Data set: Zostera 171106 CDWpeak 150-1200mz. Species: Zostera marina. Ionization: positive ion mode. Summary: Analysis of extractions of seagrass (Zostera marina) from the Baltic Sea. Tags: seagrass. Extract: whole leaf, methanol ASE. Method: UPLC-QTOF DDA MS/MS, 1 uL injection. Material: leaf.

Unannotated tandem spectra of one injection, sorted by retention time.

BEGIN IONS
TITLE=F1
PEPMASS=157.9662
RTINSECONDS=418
154.983 100
END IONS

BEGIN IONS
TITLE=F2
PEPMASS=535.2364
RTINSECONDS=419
239.232 48
240.878 96
242.155 46
243.142 57
246.129 50
253.214 48
274.987 52
281.050 100
296.291 48
297.233 59
317.035 46
335.141 46
336.200 46
363.785 94
365.812 50
366.818 50
367.153 100
369.285 52
378.251 48
384.685 54
388.989 52
390.737 87
391.950 46
394.733 96
399.149 46
401.949 78
411.816 70
413.795 80
417.776 46
420.056 76
420.848 52
452.165 54
455.829 48
458.241 50
470.425 59
496.099 65
END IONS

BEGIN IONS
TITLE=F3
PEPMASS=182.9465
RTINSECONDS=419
153.945 33
155.076 76
155.087 100
164.120 40
165.153 40
170.106 29
170.119 31
END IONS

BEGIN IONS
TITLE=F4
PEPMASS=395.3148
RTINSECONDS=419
153.098 6
167.071 7
180.020 6
241.055 9
249.153 6
254.875 6
271.783 10
293.065 19
294.985 12
296.297 100
307.991 8
309.189 9
312.812 8
313.016 7
317.092 6
318.121 7
318.261 8
326.205 7
335.181 6
336.957 9
338.831 8
353.141 7
354.178 6
355.113 6
355.163 6
355.233 9
356.168 16
357.148 14
357.167 17
357.212 11
358.347 15
377.349 6
378.373 7
END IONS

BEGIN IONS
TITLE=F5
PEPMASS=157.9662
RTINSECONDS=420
157.061 1
157.084 5
157.104 4
157.995 4
158.004 14
158.067 2
158.073 4
158.096 100
158.154 38
END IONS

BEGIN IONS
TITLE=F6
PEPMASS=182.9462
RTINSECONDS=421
151.080 100
164.117 69
165.155 56
165.989 81
167.981 48
END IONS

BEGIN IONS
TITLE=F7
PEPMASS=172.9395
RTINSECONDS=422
151.962 15
156.110 20
157.101 15
158.003 100
158.013 57
158.093 51
159.105 32
END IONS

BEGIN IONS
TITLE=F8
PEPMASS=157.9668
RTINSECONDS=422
156.995 1
157.081 3
157.093 7
157.110 6
157.128 1
158.002 26
158.016 3
158.065 1
158.095 100
158.121 1
158.153 26
END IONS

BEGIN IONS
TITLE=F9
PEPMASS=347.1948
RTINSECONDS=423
171.122 7
177.030 4
196.133 100
197.132 11
210.913 4
223.098 9
224.143 6
235.150 7
241.152 4
246.820 4
252.244 5
253.200 5
262.883 6
265.184 5
265.867 15
265.995 5
267.855 7
268.880 7
278.200 6
283.900 4
288.208 6
291.225 5
295.235 5
305.131 17
305.166 9
305.229 6
307.189 6
308.856 5
309.174 6
309.202 6
311.322 7
315.217 5
328.219 6
328.323 8
337.990 6
END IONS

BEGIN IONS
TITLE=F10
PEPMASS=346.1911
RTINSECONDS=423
157.106 6
167.071 6
178.950 7
189.025 15
196.134 100
199.157 9
207.110 5
217.862 6
224.860 8
224.974 6
226.220 8
238.875 8
246.974 5
251.173 5
260.879 5
263.871 13
264.155 5
265.869 9
266.109 10
267.864 7
271.210 7
274.165 6
284.292 6
287.164 11
304.023 7
304.121 5
304.801 5
307.184 15
309.013 9
313.183 6
313.955 6
329.210 13
END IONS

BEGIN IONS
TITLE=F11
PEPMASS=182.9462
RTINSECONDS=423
151.067 78
151.984 57
160.186 47
163.080 78
165.055 100
165.087 76
166.991 59
END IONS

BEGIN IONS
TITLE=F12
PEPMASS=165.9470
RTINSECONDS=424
155.976 100
END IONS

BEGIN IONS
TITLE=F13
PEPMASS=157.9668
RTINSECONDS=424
156.984 1
156.998 2
157.050 1
157.081 3
157.102 3
158.004 23
158.096 100
158.117 2
158.150 13
158.160 12
158.194 1
END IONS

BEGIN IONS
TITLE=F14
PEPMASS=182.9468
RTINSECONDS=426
151.910 61
152.077 52
155.010 100
166.061 52
172.125 63
END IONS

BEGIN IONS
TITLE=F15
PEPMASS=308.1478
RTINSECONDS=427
184.884 100
185.895 16
225.906 20
225.919 29
292.300 24
END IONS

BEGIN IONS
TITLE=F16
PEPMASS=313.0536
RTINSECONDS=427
158.984 49
169.913 30
187.076 31
187.115 60
201.020 35
212.207 41
220.127 30
225.086 38
229.854 41
230.882 36
231.858 100
231.869 33
242.897 65
254.163 48
255.078 37
268.253 38
268.266 57
270.237 37
271.011 32
271.053 42
271.169 44
272.019 64
272.231 54
274.050 46
275.160 36
277.221 64
294.185 35
298.072 57
298.307 62
END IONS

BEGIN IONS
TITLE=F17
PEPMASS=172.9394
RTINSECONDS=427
155.083 15
157.092 16
158.004 100
158.097 14
158.961 17
159.116 15
161.136 12
163.013 13
END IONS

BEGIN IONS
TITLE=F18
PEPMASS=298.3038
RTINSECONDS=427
151.115 29
161.058 12
184.136 11
213.994 11
215.886 27
216.872 11
216.899 11
217.847 14
217.860 18
217.880 18
226.217 100
226.227 46
227.165 14
238.876 11
250.161 18
254.180 12
271.177 13
281.248 26
283.167 11
290.197 15
END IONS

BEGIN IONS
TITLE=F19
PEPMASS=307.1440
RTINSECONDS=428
156.896 13
184.885 100
184.892 30
185.882 12
225.912 48
227.918 16
247.111 27
269.174 13
269.974 14
275.102 84
275.114 42
276.109 16
280.299 50
291.106 29
292.107 58
292.301 35
END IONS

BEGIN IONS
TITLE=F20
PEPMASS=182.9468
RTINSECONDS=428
151.075 100
153.082 77
153.088 37
165.050 75
165.063 54
166.993 66
169.975 39
175.975 37
END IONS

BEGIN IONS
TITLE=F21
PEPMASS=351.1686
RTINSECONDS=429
161.131 31
164.144 16
173.135 15
204.157 15
225.072 19
226.068 20
233.236 16
243.215 74
244.203 17
254.174 15
254.865 28
261.219 100
261.238 54
262.231 24
264.279 21
268.175 16
272.114 15
272.880 76
279.238 16
295.155 16
297.109 27
308.122 15
309.187 28
312.134 15
313.074 25
313.118 38
313.169 15
313.911 22
334.268 15
335.247 19
335.271 46
END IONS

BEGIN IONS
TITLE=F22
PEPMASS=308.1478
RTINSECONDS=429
184.886 15
186.877 2
215.183 1
219.078 2
225.908 7
227.910 2
229.099 3
229.868 2
246.096 3
247.071 3
247.111 28
248.115 5
248.127 2
257.078 2
257.095 5
257.103 2
258.102 2
269.159 2
271.070 2
274.096 7
275.107 100
275.201 1
276.071 2
276.106 18
280.302 4
281.299 2
292.110 21
293.100 4
293.115 8
293.215 3
308.145 5
END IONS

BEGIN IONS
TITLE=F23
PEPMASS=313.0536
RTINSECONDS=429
201.863 26
201.876 42
212.197 37
222.981 24
225.097 45
229.861 70
229.926 37
252.202 43
254.234 27
254.244 30
254.259 29
265.157 100
267.172 29
268.262 44
269.189 27
269.288 52
271.166 34
275.120 53
294.218 38
297.167 23
298.307 31
END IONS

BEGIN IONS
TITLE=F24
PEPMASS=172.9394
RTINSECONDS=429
158.003 100
158.089 23
158.997 17
159.086 15
159.111 32
END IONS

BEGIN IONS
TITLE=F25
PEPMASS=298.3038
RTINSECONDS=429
155.001 21
173.209 22
182.122 20
198.785 23
214.914 24
224.141 31
233.030 20
233.100 26
243.210 21
253.200 21
256.256 32
257.077 38
258.150 25
258.281 27
259.993 21
260.996 25
269.200 29
277.133 100
277.146 69
280.235 21
282.279 21
283.198 21
298.307 43
END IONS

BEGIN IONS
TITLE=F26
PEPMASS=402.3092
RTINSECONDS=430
282.278 1
283.263 100
284.267 16
285.269 1
END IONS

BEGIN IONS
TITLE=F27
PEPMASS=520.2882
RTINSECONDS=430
184.073 100
185.070 2
185.079 3
258.113 1
337.273 2
502.329 14
503.327 1
503.344 2
END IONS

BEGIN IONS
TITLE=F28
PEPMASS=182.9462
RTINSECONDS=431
157.102 94
158.979 100
END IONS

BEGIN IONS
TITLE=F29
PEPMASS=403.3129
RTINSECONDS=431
283.263 100
284.266 21
285.270 2
END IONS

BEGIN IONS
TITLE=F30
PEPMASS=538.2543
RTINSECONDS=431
170.102 11
187.149 11
199.146 15
203.084 13
227.796 12
230.103 28
246.054 17
258.269 15
282.223 15
291.217 18
307.098 13
311.351 12
313.980 15
328.742 20
337.026 20
337.277 17
367.085 15
377.794 18
381.891 13
388.927 12
389.458 12
411.242 23
428.250 19
440.170 12
440.246 15
441.804 14
446.877 15
455.822 13
458.933 16
467.959 14
474.120 13
478.217 14
481.270 71
483.238 47
483.257 100
505.299 15
END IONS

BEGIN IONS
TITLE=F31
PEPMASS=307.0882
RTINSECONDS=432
167.995 12
184.883 100
185.885 17
186.885 11
191.065 8
219.012 10
219.156 7
225.064 7
225.913 46
225.922 12
229.043 12
248.125 7
255.044 7
265.177 7
265.230 7
267.111 8
267.156 8
267.869 10
270.106 9
275.110 7
288.209 7
289.125 7
290.212 7
292.111 7
293.206 22
307.092 12
END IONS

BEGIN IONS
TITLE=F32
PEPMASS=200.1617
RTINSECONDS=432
151.930 2
158.002 100
158.109 3
158.956 29
158.963 93
159.053 2
159.962 9
159.973 2
160.052 3
160.963 3
161.026 2
161.033 3
162.911 3
163.017 3
179.041 3
182.965 3
183.961 2
184.992 3
END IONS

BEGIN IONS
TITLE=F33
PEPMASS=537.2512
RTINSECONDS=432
153.054 39
209.069 41
216.864 46
240.085 59
286.253 48
295.089 68
299.273 43
304.723 62
326.974 75
335.176 45
353.197 59
371.012 46
371.790 46
372.171 48
384.738 45
391.735 48
408.258 43
413.813 52
415.063 46
416.681 73
418.142 41
418.716 100
435.211 41
436.448 70
440.022 43
453.247 66
455.092 46
457.080 91
465.400 88
466.250 55
468.236 43
470.070 41
481.266 52
483.363 48
518.498 54
520.366 54
END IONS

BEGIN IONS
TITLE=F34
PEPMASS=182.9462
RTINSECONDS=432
151.070 100
151.081 34
161.064 26
178.993 30
END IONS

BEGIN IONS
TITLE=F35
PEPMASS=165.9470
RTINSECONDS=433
149.990 28
155.973 100
END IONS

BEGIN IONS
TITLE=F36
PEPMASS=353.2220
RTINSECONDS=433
203.016 46
236.890 24
250.902 19
251.142 20
253.198 18
254.865 85
254.880 100
255.866 26
256.307 23
262.170 22
270.879 23
272.874 72
273.088 18
273.796 35
292.202 24
295.886 22
295.895 71
296.292 66
311.119 24
312.028 22
312.111 27
312.133 27
312.801 25
313.110 68
313.176 26
316.234 93
318.245 92
335.225 28
337.188 33
353.226 34
END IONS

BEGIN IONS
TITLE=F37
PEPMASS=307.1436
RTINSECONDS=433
153.045 9
157.980 6
184.883 100
184.894 26
185.887 11
185.895 6
202.903 14
207.899 10
224.913 10
225.049 9
225.877 7
225.905 20
225.913 45
226.069 7
226.916 13
227.068 7
228.028 7
229.783 7
237.916 11
248.931 7
266.292 9
267.132 7
267.189 8
267.975 9
269.167 7
270.099 7
283.349 7
290.236 12
292.145 7
293.110 17
293.220 8
END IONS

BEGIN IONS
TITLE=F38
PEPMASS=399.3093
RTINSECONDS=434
283.263 22
284.268 2
296.295 100
297.298 19
298.301 1
END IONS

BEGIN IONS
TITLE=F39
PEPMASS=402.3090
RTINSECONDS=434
283.264 100
284.268 14
297.297 2
298.291 1
298.305 4
END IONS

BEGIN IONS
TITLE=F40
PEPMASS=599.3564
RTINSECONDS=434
153.089 12
157.092 12
157.102 25
159.119 14
160.123 12
165.093 60
169.105 23
183.118 30
185.135 13
191.106 12
191.144 12
197.129 16
203.143 44
209.136 16
215.111 19
215.147 13
219.873 17
221.153 100
222.150 25
222.162 14
231.153 13
233.161 11
247.161 11
261.187 14
274.173 14
288.196 12
288.208 12
297.236 19
313.212 12
321.191 11
349.219 31
423.207 12
455.295 11
507.340 51
507.358 38
508.352 18
END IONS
